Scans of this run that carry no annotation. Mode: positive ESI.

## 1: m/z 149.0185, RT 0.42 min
strong (>30%): 149.018
medium (5-30%): 86.062 97.875 102.091 104.053 104.996 121.968 131.052 133.027

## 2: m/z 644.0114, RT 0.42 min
strong (>30%): 644.010
medium (5-30%): 96.923 138.908 140.066 149.015 157.048 174.015 189.012 203.058 226.042 231.076 252.994 273.957 280.084 280.967 294.240 306.119 309.959 314.993 315.998 338.940 351.961 393.984 403.021 428.029 431.759 440.046 454.924 460.971 466.022 468.011 477.126 515.995 532.908 572.897 611.682

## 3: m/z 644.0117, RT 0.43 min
strong (>30%): 203.051 644.005
medium (5-30%): 169.097 176.063 178.072 191.081 196.098 218.862 220.041 226.031 227.950 231.967 286.938 293.979 314.960 325.963 337.989 338.919 339.985 350.089 362.898 366.067 408.863 419.993 445.016 447.976 448.044 455.066 461.970 474.014 497.862 501.074 510.090 528.864 574.062 641.228

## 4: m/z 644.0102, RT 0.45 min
strong (>30%): 644.009
medium (5-30%): 116.925 155.994 176.032 176.067 212.994 226.048 234.982 248.090 256.050 271.959 277.995 285.048 291.983 301.963 303.936 310.004 316.073 334.876 390.923 452.019 462.433 467.014 467.979 484.813 508.706 558.881 640.964
weak (<5%): 282.122 300.950 331.931 332.963 346.945 492.920 499.968 516.855

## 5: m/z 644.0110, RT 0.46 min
strong (>30%): 644.008
medium (5-30%): 149.018 176.065 180.032 203.045 206.017 226.054 233.052 258.050 284.927 288.052 291.024 326.990 327.070 334.162 335.972 338.024 349.930 354.028 360.059 368.033 371.913 404.956 411.095 427.842 445.031 479.816 506.872 514.951 540.044 562.957
weak (<5%): 299.958 474.111 492.981 591.105

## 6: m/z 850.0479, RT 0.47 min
strong (>30%): 808.002
medium (5-30%): 184.081 203.049 216.956 227.929 250.913 299.924 675.988 809.040 850.048
weak (<5%): 111.983 169.995 180.973 185.947 191.045 204.071 243.950 245.938 246.925 248.920 288.001 315.950 319.934 347.042 391.934 461.031 471.968 486.912 499.026 521.954 523.952 594.117 749.832 807.894 808.964 810.029

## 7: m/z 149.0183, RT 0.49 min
strong (>30%): 104.055 149.015
medium (5-30%): 84.959 94.072 102.058 104.989 110.975 123.081 125.952 131.050 131.928 132.057 133.037 136.053

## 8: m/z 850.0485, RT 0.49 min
strong (>30%): 808.003
medium (5-30%): 148.084 165.944 175.986 226.050 236.960 245.937 254.789 299.926 553.998 563.956 697.203 808.992 850.042
weak (<5%): 115.026 183.954 204.063 209.938 218.076 219.025 237.949 277.979 304.927 316.142 317.931 319.919 368.972 399.050 431.944 436.960 481.017 509.877 520.083 605.985 675.987 694.008

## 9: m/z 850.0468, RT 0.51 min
strong (>30%): 807.998
medium (5-30%): 203.051 227.930 236.953 299.925 319.932 809.011 850.042
weak (<5%): 139.987 207.929 216.947 231.082 238.972 245.933 246.924 259.944 274.971 326.977 423.088 431.958 433.020 449.073 496.942 526.194 533.107 543.946 553.935 558.839 563.975 574.032 631.065 667.072 676.020 807.666 807.818 807.891

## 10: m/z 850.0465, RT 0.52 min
strong (>30%): 808.003
medium (5-30%): 564.930 808.995 810.003 850.052
weak (<5%): 106.963 147.025 170.992 206.007 226.044 228.911 245.934 262.951 265.932 268.010 321.920 328.952 340.990 356.078 388.950 405.099 426.055 431.940 451.949 453.030 471.969 489.008 519.617 543.970 547.476 582.951 583.955 599.095 607.577 690.349 803.003

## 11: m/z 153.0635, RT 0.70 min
strong (>30%): 153.065
medium (5-30%): 91.937 103.924 125.001 125.063 134.062 134.942 136.039 148.030

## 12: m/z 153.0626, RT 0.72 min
strong (>30%): 85.940 93.033 93.053 106.995 117.936 124.997 129.021 134.944 136.040 136.949

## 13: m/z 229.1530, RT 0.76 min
strong (>30%): 229.153
medium (5-30%): 86.097 102.968 129.969 132.103 141.962 143.979 144.970 147.051 148.973 153.051 154.058 163.033 169.071 175.025 179.023 183.144 186.988 190.961 190.988 198.047 210.994 211.040

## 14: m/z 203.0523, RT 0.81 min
strong (>30%): 84.959 136.952 141.959 145.066 159.970 203.054
medium (5-30%): 90.948 97.966 102.973 113.054 115.964 118.928 118.947 123.113 131.977 133.101 138.960 156.030 159.093 160.961 162.009 163.017 177.980 178.998 180.986 181.048 184.997 186.016 193.986 196.129

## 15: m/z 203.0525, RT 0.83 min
strong (>30%): 118.943 141.957 159.971 203.051
medium (5-30%): 84.959 85.955 90.941 113.962 125.112 125.986 130.965 131.976 136.956 142.957 143.995 144.061 145.017 145.067 155.059 156.000 160.956 161.013 161.938 163.030 163.964 178.121 178.971 179.020 181.039 185.029 199.069
weak (<5%): 162.978

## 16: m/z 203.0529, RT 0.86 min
strong (>30%): 118.940 141.957 145.064 159.968 203.056
medium (5-30%): 84.964 85.066 88.930 90.946 97.966 112.954 116.965 125.001 132.990 135.020 136.953 139.995 148.969 158.014 159.111 160.986 161.947 171.105 175.023 176.006 176.980 177.981 179.001 181.037 183.016 186.987 188.076 197.012
weak (<5%): 143.957

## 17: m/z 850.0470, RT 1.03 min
strong (>30%): 808.004
medium (5-30%): 185.948 210.052 226.998 227.107 245.940 339.954 359.941 359.961 399.009 543.948 809.007 810.001 850.060
weak (<5%): 149.947 167.935 203.052 212.910 218.966 230.920 239.037 242.965 289.944 299.931 300.747 309.972 337.954 356.936 378.902 411.937 436.893 583.954 591.986 743.832 760.040 801.339

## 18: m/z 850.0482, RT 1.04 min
strong (>30%): 808.000
medium (5-30%): 543.956 563.989 675.972 809.005 809.062 809.997 850.045
weak (<5%): 167.937 188.052 210.048 216.957 226.919 228.906 230.927 243.943 248.914 249.002 297.929 299.934 319.905 320.922 338.930 339.950 359.944 366.983 372.076 380.958 411.941 431.944 446.840 495.208 553.908 568.362 680.885 807.854

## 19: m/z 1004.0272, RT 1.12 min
strong (>30%): 943.992
medium (5-30%): 80.949 83.020 84.958 173.989 368.900 566.957 656.758 701.892 887.424 922.997 944.978 945.051
weak (<5%): 161.016 203.049 210.052 297.930 469.849 489.031 489.991 493.920 526.456 612.958 617.973 645.345 668.431 693.082 800.107 876.938 926.444 927.727 931.994 941.425 944.125 946.007 998.660

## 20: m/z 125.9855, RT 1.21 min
strong (>30%): 84.960
medium (5-30%): 78.995 80.050 84.865 85.062 107.061 125.989

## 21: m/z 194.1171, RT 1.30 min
strong (>30%): 194.119
medium (5-30%): 91.051 95.049 107.045 120.042 121.023 128.986 131.002 138.068 148.983 153.009 154.964 164.988 177.095
weak (<5%): 84.962

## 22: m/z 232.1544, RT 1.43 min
strong (>30%): 85.028 232.156
medium (5-30%): 84.959 86.104 90.904 90.947 115.043 142.085 143.997 144.961 145.015 150.054 157.990 162.968 163.028 167.018 175.118 181.034 188.084 189.969 191.023 197.797 213.025 222.062
weak (<5%): 169.017 169.932 184.096 184.967 208.957

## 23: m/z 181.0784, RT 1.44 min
strong (>30%): 141.959 159.969
medium (5-30%): 90.944 97.967 115.934 122.058 123.039 130.962 137.095 137.989 138.064 139.963 140.957 144.938 157.972 163.061 165.012 177.974 177.995
weak (<5%): 125.064

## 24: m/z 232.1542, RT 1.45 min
strong (>30%): 85.028 232.156
medium (5-30%): 76.024 97.102 143.993 162.007 173.079 186.122 188.074 198.089 215.091 227.024
weak (<5%): 89.070 98.020 99.990 116.994 118.942 125.988 130.089 140.111 141.025 144.120 162.972 163.028 165.208 171.069 175.119 177.933 179.972 185.036 189.047 205.017 207.043 208.977

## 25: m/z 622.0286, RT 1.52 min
strong (>30%): 622.029
medium (5-30%): 188.070 205.098 540.007
weak (<5%): 186.970 189.071 190.053 204.978 204.995 206.104 212.915 229.925 230.923 241.940 248.911 257.981 269.933 271.002 274.937 277.945 287.949 288.938 289.944 310.062 327.962 331.962 393.970 413.988 415.975 418.047 423.105 455.987 477.988 480.078 528.065 532.253

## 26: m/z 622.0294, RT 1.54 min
strong (>30%): 622.029
medium (5-30%): 188.068 205.098 540.008
weak (<5%): 114.986 118.066 144.079 146.057 159.091 198.019 212.911 225.929 227.928 244.928 247.939 247.985 248.914 249.064 249.985 267.942 283.969 287.957 289.946 290.002 290.926 310.935 334.953 349.974 361.994 373.064 393.968 413.975 447.126 475.996 477.985 541.008

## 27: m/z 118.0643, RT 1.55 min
strong (>30%): 118.065
weak (<5%): 91.054 96.009

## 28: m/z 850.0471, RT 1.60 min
strong (>30%): 808.001
medium (5-30%): 175.990 200.077 203.055 225.929 227.927 236.956 314.018 320.915 394.065 446.920 491.407 590.796 596.847 606.102 809.009 812.199 850.049
weak (<5%): 113.990 177.983 197.987 245.942 259.892 266.925 276.970 339.931 354.777 361.083 368.991 397.123 410.095 436.943 491.725 718.912 807.606 847.057

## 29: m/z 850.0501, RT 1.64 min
strong (>30%): 807.999
medium (5-30%): 212.914 227.928 245.939 299.931 563.959 675.975 808.108 809.009 850.039
weak (<5%): 127.087 162.031 175.987 231.091 250.915 256.964 270.979 283.128 333.012 357.945 391.921 409.845 417.432 427.827 429.023 543.974 583.966 662.091 691.023 733.059 752.506 765.945 773.917 807.901 809.998 841.037

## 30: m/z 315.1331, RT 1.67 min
strong (>30%): 85.064 99.947 105.034 109.065 112.988 113.960 119.099 123.041 136.075 137.060 144.098 175.083 181.098 183.068 183.103 189.046 197.975 209.084 210.092 223.081 224.109 226.087 233.033 236.102 238.079 243.102 248.966 252.107 256.096 268.092 270.114 287.147 292.083 298.115 313.165 313.323

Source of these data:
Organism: Homo sapiens
Instrument: maXis 4G
Preparation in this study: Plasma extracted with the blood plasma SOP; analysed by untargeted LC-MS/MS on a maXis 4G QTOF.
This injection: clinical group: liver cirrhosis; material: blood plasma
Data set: Nobel twin study blood plasma
